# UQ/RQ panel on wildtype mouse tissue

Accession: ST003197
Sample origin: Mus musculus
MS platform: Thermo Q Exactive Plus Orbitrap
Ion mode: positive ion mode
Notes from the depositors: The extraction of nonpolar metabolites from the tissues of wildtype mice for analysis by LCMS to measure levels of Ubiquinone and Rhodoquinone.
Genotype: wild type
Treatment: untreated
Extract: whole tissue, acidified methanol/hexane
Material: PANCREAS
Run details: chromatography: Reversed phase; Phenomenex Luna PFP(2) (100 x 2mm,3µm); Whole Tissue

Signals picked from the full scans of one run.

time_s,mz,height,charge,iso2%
30,764.503,8.1e4,-,-
31,860.515,4.8e4,-,-
37,811.602,5.0e4,-,-
38,749.525,7.6e4,-,-
38,764.505,6.4e4,-,-
38,792.554,1.2e6,-,-
38,750.543,8.5e5,-,-
38,726.542,5.1e5,1,-
38,717.527,6.5e4,-,-
38,811.650,4.7e4,-,-
38,834.596,4.7e4,-,-
38,724.528,6.2e5,1,-
38,748.519,1.3e5,-,-
38,742.539,3.2e5,-,-
38,767.557,1.4e5,-,-
39,793.557,5.8e5,-,-
39,700.527,2.6e5,-,-
39,774.530,5.7e4,-,-
39,743.543,1.5e5,-,-
39,652.535,6.2e4,-,-
39,764.523,5.6e4,-,-
39,797.590,4.9e4,-,-
40,766.552,2.9e5,-,-
40,738.544,1.4e5,-,-
40,818.578,8.8e4,-,-
40,716.524,1.4e5,-,-
40,739.551,6.4e4,-,-
41,692.525,5.0e4,-,-
41,701.531,1.2e5,-,-
42,808.585,6.6e5,1,-
42,814.540,7.4e4,-,-
42,756.560,5.8e4,1,-
42,758.281,5.0e4,-,-
42,731.616,4.8e4,-,-
42,758.570,6.9e6,1,-
42,811.591,8.1e4,-,-
42,830.562,6.2e4,-,-
42,834.617,6.2e4,1,-
42,758.856,4.9e4,-,-
43,904.590,8.1e5,1,19
